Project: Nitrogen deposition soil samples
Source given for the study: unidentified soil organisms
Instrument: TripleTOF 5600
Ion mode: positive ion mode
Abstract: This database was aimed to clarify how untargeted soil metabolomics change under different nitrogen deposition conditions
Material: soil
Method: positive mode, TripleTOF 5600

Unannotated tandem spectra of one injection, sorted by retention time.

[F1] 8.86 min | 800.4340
193.1183 119
247.1705 93
319.2314 90
411.1631 84
519.3446 67
523.2413 775
565.3672 141
733.3854 128
733.4398 64
747.5630 97
751.3851 719
765.5645 286
782.4478 174
800.4360 999

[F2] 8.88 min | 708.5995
69.0738 31
107.0871 39
247.2437 78
282.2751 282
335.2048 91
349.2855 46
381.3121 73
391.3400 98
409.3079 739
409.3595 75
427.3206 999
427.3594 116
427.3784 102
708.6028 561

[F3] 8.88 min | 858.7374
97.1027 47
109.1023 26
111.1177 43
125.1316 51
137.1335 30
139.1472 23
153.1660 32
265.2853 31
361.3856 182
367.3920 24
379.3943 831
397.4026 250
415.4135 999
577.4683 315

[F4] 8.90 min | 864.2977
301.2518 908
301.7551 540
441.8894 940
442.3923 974
442.8909 106
442.9121 77
582.5070 216
582.5289 210
583.0213 999
583.3146 95
583.3913 135
583.5211 257
723.6523 90
829.5264 65

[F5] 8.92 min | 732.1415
184.0258 229
282.2808 517
304.2626 307
338.1978 539
339.2097 999
433.3289 183
450.8778 949
451.2919 327
451.3185 467
451.3825 374
591.5000 659
591.5264 214
591.9940 178
619.4558 292

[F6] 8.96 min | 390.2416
105.0705 305
107.0504 559
119.0866 172
121.0658 266
133.0654 999
135.0816 109
145.0653 146
147.0798 259
155.0731 151
163.0764 497
173.0798 126
181.0871 316
207.1029 89
373.1882 179

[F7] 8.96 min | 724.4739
95.0887 218
165.1631 460
282.2799 637
327.2103 332
345.2382 289
425.3632 201
443.3135 368
443.3687 428
509.3823 461
527.3790 289
527.4030 999
689.4079 459
689.5414 511
724.4697 209

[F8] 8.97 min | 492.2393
105.0705 233
107.0492 369
119.0480 142
133.0656 543
135.0809 151
145.0666 411
147.0806 257
159.0816 319
163.0743 999
171.0869 140
177.0877 215
189.0891 167
307.1340 200
325.1439 279

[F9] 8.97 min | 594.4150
83.0858 40
95.0880 44
97.1023 60
109.1004 34
121.1029 47
135.1209 37
177.0524 32
247.2430 160
265.2555 201
282.2793 999
313.3263 30
379.3904 104
415.4131 57
594.4124 39

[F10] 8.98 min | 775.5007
225.1127 77
243.1742 85
261.1882 165
325.2186 92
367.2280 154
377.1967 78
385.2365 282
417.2597 124
675.4274 296
693.4343 999
707.4559 179
711.4420 261
725.4564 687
743.4689 677

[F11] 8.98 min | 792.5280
225.1131 102
261.1902 97
367.2266 109
385.2319 139
385.2510 69
671.4037 74
675.4256 221
693.4398 870
707.4431 106
711.4474 413
725.4415 164
725.4694 383
743.4716 999
775.4896 70

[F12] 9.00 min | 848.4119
167.1068 48
193.1221 43
199.1314 157
211.1348 41
243.1599 53
291.0308 55
445.1172 74
543.2170 51
557.2041 760
579.3881 68
781.3282 67
781.3526 177
799.3542 672
848.4162 999

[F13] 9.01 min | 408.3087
81.0195 395
91.0558 134
94.0277 213
107.0508 128
117.0697 195
133.0647 219
178.1209 111
181.0870 144
192.1413 88
206.1522 197
221.1714 417
250.1796 999
266.1754 121
355.2976 265

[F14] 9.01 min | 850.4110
193.1227 48
199.1323 73
243.1574 46
247.1662 52
293.0218 64
349.2388 44
447.1167 77
541.2090 49
557.1946 40
558.2094 59
559.2004 544
783.3467 187
801.3469 761
850.4034 999

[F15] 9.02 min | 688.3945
105.0707 611
129.0535 108
203.0931 97
285.1707 421
313.1313 105
403.2110 157
413.2180 124
431.2284 586
511.2558 158
549.2692 298
551.2844 478
652.5968 148
670.5953 123
671.3425 999

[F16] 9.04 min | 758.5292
209.1563 168
282.2850 293
477.3196 127
477.3628 254
663.5639 150
663.5838 748
668.5104 300
699.6113 999
705.5002 618
705.5598 656
705.5903 232
723.5677 313
741.4810 316
758.5318 717

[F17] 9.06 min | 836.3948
193.1227 50
293.0171 63
335.2220 49
447.1152 105
497.3264 38
515.3353 41
557.2042 37
558.2074 30
559.2042 661
565.3752 39
751.3187 38
769.3281 425
787.3410 741
836.3925 999

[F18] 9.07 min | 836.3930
153.0905 37
193.1216 50
293.0166 99
335.2225 58
447.1156 117
497.3216 52
515.3359 43
557.2052 38
558.2048 47
559.2036 822
751.3181 51
769.3290 539
787.3398 915
836.3911 999

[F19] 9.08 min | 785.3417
153.0913 75
193.1225 102
202.9662 141
287.1994 59
291.0188 202
335.2206 104
445.1176 193
457.2976 62
497.3197 72
557.2019 999
565.3757 69
749.3156 77
767.3279 570
785.3373 580

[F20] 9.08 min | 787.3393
153.0931 77
181.1239 80
193.1225 124
204.9635 91
293.0174 151
447.1192 201
497.3291 76
515.3351 94
557.2074 67
558.2141 151
559.2076 999
725.3531 69
769.3276 725
787.3409 603

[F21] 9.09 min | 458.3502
83.0878 151
95.0862 202
145.0905 199
145.1084 149
315.1796 147
402.2223 332
405.3767 999
405.4091 250
422.3560 255
423.3755 255
440.3773 174
441.3144 348
441.3441 174
458.3470 974

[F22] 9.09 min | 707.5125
95.0852 57
111.0807 123
151.0621 999
384.3202 229
539.4324 407
673.4700 606
689.5499 613

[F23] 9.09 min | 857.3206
557.4388 41
653.3699 362
655.3576 58
655.3831 28
822.6188 12
839.4470 13
857.3250 999

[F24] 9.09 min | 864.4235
291.0232 23
293.2103 23
319.2259 24
335.2293 25
559.2078 201
565.3555 42
653.3437 34
653.3680 29
655.3506 23
660.4080 46
769.3403 186
787.3505 175
829.5648 64
864.4195 999

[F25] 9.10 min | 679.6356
100.1130 32
362.3373 58
364.3459 46
379.3711 126
379.3891 24
381.3853 114
381.3985 43
608.5286 20
643.6044 999
644.6406 41
645.4872 41
661.6100 176
661.6325 228
679.6339 420

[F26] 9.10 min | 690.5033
84.0453 31
126.0561 216
138.0558 169
144.0646 43
168.0647 40
186.0786 156
204.0868 999
381.3911 61
395.1849 71
409.3116 27
433.4382 37
469.4503 68
487.4774 152
637.5543 34

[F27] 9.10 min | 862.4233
187.1479 36
287.1962 40
291.0174 95
445.1396 37
547.3569 41
557.2042 344
583.2399 57
653.3867 127
767.3145 105
768.3756 65
785.3575 221
809.6815 67
844.5611 68
862.4241 999

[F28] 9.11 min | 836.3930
193.1220 49
287.1996 34
293.0166 75
319.2265 28
335.2208 53
447.1119 109
497.3281 45
515.3393 39
558.2091 57
559.2027 593
751.3124 39
769.3287 423
787.3392 734
836.3906 999

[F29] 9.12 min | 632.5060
207.0356 479
220.1320 255
281.0478 378
355.0735 708
357.0653 365
359.0699 244
373.0989 332
409.3468 261
597.4296 682
597.4749 262
614.5226 745
615.4056 586
615.4391 666
632.4995 999

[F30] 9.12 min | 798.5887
326.2655 156
344.2839 175
455.3573 64
526.3856 104
544.3752 88
544.3993 535
581.4747 73
637.4067 76
650.4943 154
762.6393 83
763.5294 73
763.5660 239
781.5632 999
798.5981 563
